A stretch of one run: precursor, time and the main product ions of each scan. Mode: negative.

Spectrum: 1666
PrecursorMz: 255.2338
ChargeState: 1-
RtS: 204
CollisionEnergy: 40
mz: [255.2338,166.9487]
RelativeIntensity: [100,1]

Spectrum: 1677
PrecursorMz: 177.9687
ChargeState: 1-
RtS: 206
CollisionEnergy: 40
mz: [59.0140]
RelativeIntensity: [100]

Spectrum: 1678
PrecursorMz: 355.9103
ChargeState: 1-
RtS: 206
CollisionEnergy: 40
mz: [345.1089,135.9582,77.0563,59.0142]
RelativeIntensity: [87,99,61,100]

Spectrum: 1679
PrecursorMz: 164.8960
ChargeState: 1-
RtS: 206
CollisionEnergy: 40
mz: [164.8963,149.1150,147.8931,118.9246]
RelativeIntensity: [100,3,5,6]

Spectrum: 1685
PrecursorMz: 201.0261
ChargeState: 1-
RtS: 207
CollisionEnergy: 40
mz: [201.0258,159.8944,158.8935,157.0360,99.9262,59.0140]
RelativeIntensity: [14,7,9,5,31,100]

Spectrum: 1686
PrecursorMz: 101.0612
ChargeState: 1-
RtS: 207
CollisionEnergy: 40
mz: [101.0611,100.9334,100.9262,99.9262]
RelativeIntensity: [100,9,29,48]

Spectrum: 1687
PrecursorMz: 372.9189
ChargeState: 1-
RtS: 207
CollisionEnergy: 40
mz: [174.9339,155.9637,110.9863,59.0141]
RelativeIntensity: [25,22,18,100]

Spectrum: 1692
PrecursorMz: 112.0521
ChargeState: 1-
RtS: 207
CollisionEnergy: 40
mz: [112.0520,51.2135]
RelativeIntensity: [100,3]

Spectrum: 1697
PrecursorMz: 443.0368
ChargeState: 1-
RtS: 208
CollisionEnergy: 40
mz: [382.7585,363.0522,348.8834,267.0738,248.1889,155.8989,135.0316]
RelativeIntensity: [31,34,33,52,32,33,100]

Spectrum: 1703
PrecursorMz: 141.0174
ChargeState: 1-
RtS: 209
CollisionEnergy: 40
mz: [60.3363,59.0141,57.6152,54.1925]
RelativeIntensity: [9,100,11,8]

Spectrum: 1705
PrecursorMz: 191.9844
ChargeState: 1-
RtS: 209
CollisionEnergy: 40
mz: [107.9267,59.0140]
RelativeIntensity: [6,100]

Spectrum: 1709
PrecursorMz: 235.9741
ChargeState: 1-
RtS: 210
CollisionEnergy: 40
mz: [235.9740,191.9847,59.0140]
RelativeIntensity: [5,7,100]

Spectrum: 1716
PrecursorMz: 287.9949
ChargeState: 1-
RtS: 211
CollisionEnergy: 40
mz: [252.9348,227.9743,98.6401,87.7246,82.7348,82.2729,64.4589,59.0141]
RelativeIntensity: [6,7,6,5,5,5,6,100]

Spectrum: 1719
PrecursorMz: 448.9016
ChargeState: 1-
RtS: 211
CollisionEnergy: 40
mz: [302.2985,285.7960,77.9409,54.0264]
RelativeIntensity: [100,67,58,53]

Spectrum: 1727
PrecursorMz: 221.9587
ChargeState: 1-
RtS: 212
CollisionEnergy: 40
mz: [177.9687,141.1876,59.0141]
RelativeIntensity: [60,10,100]

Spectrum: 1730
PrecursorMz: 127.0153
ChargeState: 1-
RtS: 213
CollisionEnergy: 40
mz: [85.7287]
RelativeIntensity: [100]

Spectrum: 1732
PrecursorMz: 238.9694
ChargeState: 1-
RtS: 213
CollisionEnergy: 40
mz: [220.9045,211.9472,195.9076,194.9066,176.8959,152.9327,142.9254,116.9290,59.0140]
RelativeIntensity: [8,5,4,44,9,5,16,54,100]

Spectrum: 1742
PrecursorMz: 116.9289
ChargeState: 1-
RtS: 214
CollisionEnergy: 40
mz: [116.9289,100.9263,99.9261]
RelativeIntensity: [100,2,35]

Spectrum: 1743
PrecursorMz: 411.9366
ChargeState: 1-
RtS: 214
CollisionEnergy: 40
mz: [324.9186,319.2027,235.9731,234.9743,74.0024,73.0542,59.0140,56.9367]
RelativeIntensity: [11,11,46,14,11,10,100,11]

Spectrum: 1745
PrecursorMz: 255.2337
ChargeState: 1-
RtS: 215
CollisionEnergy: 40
mz: [255.2338,86.8814]
RelativeIntensity: [100,1]

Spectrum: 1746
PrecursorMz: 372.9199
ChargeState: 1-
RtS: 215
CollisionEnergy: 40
mz: [236.9741,212.2146,174.9359,138.1595,115.9218,59.0140]
RelativeIntensity: [27,19,30,16,21,100]

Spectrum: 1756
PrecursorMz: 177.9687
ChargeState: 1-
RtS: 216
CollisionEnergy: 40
mz: [59.0141]
RelativeIntensity: [100]

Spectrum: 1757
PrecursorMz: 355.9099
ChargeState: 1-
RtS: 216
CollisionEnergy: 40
mz: [177.9686,168.0893,149.1227,141.0714,59.0139,58.9842]
RelativeIntensity: [100,61,69,61,88,60]

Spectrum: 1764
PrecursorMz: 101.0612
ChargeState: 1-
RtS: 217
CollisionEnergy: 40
mz: [101.0611,57.0347]
RelativeIntensity: [100,6]

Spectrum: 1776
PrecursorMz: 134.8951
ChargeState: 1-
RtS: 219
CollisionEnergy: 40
mz: [134.8950,108.6183,99.9259]
RelativeIntensity: [100,1,7]

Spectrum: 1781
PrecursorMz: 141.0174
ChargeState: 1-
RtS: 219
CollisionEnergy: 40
mz: [117.8423,99.9879,97.9615,82.9998,73.0693,59.0140]
RelativeIntensity: [10,12,12,9,10,100]

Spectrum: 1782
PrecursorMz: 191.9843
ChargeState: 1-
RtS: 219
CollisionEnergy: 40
mz: [107.9266,59.0140]
RelativeIntensity: [5,100]

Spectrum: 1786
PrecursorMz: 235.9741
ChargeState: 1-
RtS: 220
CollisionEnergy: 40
mz: [235.9742,191.9847,59.0140]
RelativeIntensity: [5,7,100]

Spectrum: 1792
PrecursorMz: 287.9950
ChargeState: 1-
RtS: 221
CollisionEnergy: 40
mz: [188.8220,121.7302,95.7438,69.8533,62.4327,59.0140]
RelativeIntensity: [7,8,7,6,6,100]

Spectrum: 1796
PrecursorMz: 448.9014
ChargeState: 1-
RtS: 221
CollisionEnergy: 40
mz: [346.8689,174.3426,149.1323,87.4035,86.4256,83.7904,73.8437,69.2227]
RelativeIntensity: [100,62,57,50,57,56,70,56]

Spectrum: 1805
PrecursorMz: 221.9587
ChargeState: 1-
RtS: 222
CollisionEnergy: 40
mz: [177.9682,151.9513,64.2082,59.7732,59.0140,50.3705]
RelativeIntensity: [58,10,9,9,100,8]

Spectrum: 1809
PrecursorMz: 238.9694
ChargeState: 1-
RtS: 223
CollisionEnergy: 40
mz: [238.9707,220.9034,211.9469,194.9065,176.8957,152.9330,142.9255,116.9290,61.0184,59.0140]
RelativeIntensity: [5,7,9,41,10,5,17,60,5,100]

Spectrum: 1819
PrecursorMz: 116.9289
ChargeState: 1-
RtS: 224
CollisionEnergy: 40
mz: [116.9289,100.9263,99.9261]
RelativeIntensity: [100,1,35]

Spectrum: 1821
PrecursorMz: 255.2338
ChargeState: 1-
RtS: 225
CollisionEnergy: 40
mz: [255.2338,177.0926]
RelativeIntensity: [100,1]

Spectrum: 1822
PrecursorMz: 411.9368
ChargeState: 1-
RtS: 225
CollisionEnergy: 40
mz: [360.8113,235.9742,234.9756,99.9261,82.0676,59.0140]
RelativeIntensity: [13,57,29,16,13,100]

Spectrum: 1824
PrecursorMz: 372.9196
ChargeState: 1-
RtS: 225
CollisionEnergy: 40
mz: [236.9735,197.0129,174.9345,115.9213,98.1378,59.0140]
RelativeIntensity: [31,18,32,31,18,100]

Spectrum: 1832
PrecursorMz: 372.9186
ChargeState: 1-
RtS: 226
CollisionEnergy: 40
mz: [326.3387,314.8559,236.9719,174.9341,59.0141]
RelativeIntensity: [16,20,22,20,100]

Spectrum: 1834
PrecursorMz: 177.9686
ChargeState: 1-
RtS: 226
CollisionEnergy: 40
mz: [59.0141]
RelativeIntensity: [100]

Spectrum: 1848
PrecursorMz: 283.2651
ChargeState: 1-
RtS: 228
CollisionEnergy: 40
mz: [283.3424,283.3029,283.2651,283.1646]
RelativeIntensity: [1,1,100,1]

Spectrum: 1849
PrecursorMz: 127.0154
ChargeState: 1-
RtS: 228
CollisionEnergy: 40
mz: [90.2116,53.9893,50.7803]
RelativeIntensity: [100,88,98]

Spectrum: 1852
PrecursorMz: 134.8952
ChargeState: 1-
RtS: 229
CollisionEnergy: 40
mz: [134.8951,101.1334,99.9261]
RelativeIntensity: [100,2,4]

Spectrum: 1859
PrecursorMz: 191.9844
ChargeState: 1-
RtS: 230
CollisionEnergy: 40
mz: [107.9268,59.0140]
RelativeIntensity: [7,100]

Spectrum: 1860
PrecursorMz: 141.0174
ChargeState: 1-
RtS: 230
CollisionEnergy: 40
mz: [88.0156,73.9147,59.0141]
RelativeIntensity: [11,10,100]

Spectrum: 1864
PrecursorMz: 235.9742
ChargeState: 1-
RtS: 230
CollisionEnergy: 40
mz: [235.9743,191.9846,59.0140]
RelativeIntensity: [5,7,100]

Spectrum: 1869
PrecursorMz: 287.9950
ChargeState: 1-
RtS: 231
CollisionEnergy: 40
mz: [227.9738,135.0047,102.5272,66.2771,59.0140,50.2310]
RelativeIntensity: [9,7,6,6,100,6]

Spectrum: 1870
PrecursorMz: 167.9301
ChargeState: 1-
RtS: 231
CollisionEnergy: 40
mz: [167.9299,139.2766,132.3260,101.1324,86.5588,73.4359,63.3234,55.4241,52.7732]
RelativeIntensity: [100,60,68,68,66,64,61,59,74]

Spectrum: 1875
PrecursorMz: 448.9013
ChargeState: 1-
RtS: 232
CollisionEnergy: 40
mz: [346.8686,200.4426,178.5386,108.2703,91.6923,70.7142,64.9292,63.0668,56.8238]
RelativeIntensity: [100,78,74,69,70,66,77,69,71]

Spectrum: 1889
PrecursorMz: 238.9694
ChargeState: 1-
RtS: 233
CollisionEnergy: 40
mz: [220.9025,211.9464,194.9067,176.8956,152.9323,142.9251,117.9287,116.9290,61.0183,59.0140]
RelativeIntensity: [8,6,40,9,5,15,5,52,4,100]

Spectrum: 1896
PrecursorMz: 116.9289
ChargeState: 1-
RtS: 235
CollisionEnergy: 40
mz: [116.9289,100.9263,99.9261]
RelativeIntensity: [100,1,34]

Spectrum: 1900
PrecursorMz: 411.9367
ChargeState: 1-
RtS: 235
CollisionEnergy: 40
mz: [235.9738,234.9773,219.1954,99.9258,95.1251,80.9645,68.0324,59.0140]
RelativeIntensity: [64,24,13,18,12,12,13,100]

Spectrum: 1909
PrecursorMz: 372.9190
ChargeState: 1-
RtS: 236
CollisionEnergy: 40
mz: [236.9737,175.0314,115.9212,59.0170,59.0140]
RelativeIntensity: [29,17,18,17,100]

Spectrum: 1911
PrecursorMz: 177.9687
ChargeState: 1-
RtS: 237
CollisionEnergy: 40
mz: [90.9239,59.0141]
RelativeIntensity: [5,100]

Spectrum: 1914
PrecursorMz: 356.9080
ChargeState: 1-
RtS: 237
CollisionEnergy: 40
mz: [302.2783,177.9692,86.7457,82.3241,59.0140]
RelativeIntensity: [64,48,53,56,100]

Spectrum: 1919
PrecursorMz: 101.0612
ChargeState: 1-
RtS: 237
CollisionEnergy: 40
mz: [101.0612,76.1046]
RelativeIntensity: [100,4]

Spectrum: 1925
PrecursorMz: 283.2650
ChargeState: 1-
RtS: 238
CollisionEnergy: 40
mz: [283.2650,70.8154]
RelativeIntensity: [100,1]

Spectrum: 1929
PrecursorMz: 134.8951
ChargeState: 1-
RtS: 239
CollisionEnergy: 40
mz: [134.8951,99.9262]
RelativeIntensity: [100,5]

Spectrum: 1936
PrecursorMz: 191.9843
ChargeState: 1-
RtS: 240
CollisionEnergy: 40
mz: [107.9267,59.0140]
RelativeIntensity: [7,100]

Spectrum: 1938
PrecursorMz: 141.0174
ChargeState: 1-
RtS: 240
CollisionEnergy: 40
mz: [90.2101,59.0140,56.3018]
RelativeIntensity: [12,100,12]

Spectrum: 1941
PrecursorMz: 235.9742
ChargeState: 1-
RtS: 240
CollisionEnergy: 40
mz: [235.9741,191.9846,59.0140]
RelativeIntensity: [5,8,100]

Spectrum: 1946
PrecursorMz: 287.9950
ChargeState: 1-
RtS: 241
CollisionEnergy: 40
mz: [248.4175,227.5202,153.3268,129.5335,107.8262,83.5002,80.9543,59.0140]
RelativeIntensity: [7,7,7,6,7,6,7,100]

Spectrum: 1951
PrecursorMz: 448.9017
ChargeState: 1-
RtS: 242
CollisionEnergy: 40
mz: [426.1423,346.8663,302.3239,302.2871,292.7814,205.0992,80.9619,57.9125]
RelativeIntensity: [41,38,44,100,41,37,34,35]

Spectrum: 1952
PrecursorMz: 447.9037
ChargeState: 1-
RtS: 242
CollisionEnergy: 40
mz: [216.0690,151.6674,125.2865,101.9887,100.1043,74.4010]
RelativeIntensity: [94,82,100,87,83,87]

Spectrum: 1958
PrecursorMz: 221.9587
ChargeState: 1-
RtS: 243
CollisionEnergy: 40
mz: [177.9683,147.8140,83.4163,76.3251,67.2058,61.1214,59.0141]
RelativeIntensity: [80,11,11,10,9,11,100]

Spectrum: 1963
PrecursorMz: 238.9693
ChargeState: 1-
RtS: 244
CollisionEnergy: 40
mz: [238.9697,220.9029,211.9461,195.9072,194.9066,176.8954,142.9255,116.9290,61.0184,59.0140]
RelativeIntensity: [6,7,6,5,44,12,18,62,4,100]

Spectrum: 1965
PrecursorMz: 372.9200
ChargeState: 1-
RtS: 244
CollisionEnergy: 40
mz: [190.5933,174.9335,146.4168,124.5123,102.3123,64.6054,64.3194,59.0141]
RelativeIntensity: [17,19,18,19,18,15,16,100]

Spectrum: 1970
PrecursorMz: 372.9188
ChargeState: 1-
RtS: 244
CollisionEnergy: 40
mz: [302.3019,236.9737,154.8992,138.9732,59.0141]
RelativeIntensity: [22,18,16,16,100]

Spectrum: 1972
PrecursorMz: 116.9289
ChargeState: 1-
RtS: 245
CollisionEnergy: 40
mz: [116.9288,99.9261]
RelativeIntensity: [100,33]

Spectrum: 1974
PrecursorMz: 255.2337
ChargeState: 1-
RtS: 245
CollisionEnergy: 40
mz: [255.2337,252.1084]
RelativeIntensity: [100,1]

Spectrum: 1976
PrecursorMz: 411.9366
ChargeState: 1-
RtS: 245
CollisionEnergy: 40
mz: [235.9747,234.9760,59.0140]
RelativeIntensity: [61,21,100]

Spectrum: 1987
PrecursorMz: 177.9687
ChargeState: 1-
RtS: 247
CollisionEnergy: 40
mz: [59.0140]
RelativeIntensity: [100]

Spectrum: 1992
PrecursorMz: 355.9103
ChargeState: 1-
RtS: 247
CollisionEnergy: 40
mz: [86.6929,85.7817,69.0396,67.2898,67.2308,62.9690,59.0140,56.4311]
RelativeIntensity: [59,67,69,55,57,61,100,59]

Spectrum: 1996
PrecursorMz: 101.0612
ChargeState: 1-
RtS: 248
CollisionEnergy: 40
mz: [101.0611,57.0348]
RelativeIntensity: [100,5]

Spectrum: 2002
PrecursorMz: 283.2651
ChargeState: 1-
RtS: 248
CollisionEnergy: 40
mz: [283.2650,70.8155]
RelativeIntensity: [100,1]

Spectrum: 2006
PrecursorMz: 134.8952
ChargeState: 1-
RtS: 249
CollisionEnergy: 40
mz: [134.8951,99.9260]
RelativeIntensity: [100,6]

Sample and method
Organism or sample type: Mus musculus
Acquired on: Thermo Q Exactive HF hybrid Orbitrap
Preparation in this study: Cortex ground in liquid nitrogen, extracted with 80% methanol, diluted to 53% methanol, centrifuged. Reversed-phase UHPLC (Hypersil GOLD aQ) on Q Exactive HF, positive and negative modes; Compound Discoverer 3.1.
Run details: material: anterior cingulate cortex; strain: C57 (wild-type control for Shank3b); genotype: wild type; chromatography: Reversed phase; Thermo Hypersil GOLD aQ (100 x 2.1mm,1.9um); sample source: Anterior Cingulate Cortex
Data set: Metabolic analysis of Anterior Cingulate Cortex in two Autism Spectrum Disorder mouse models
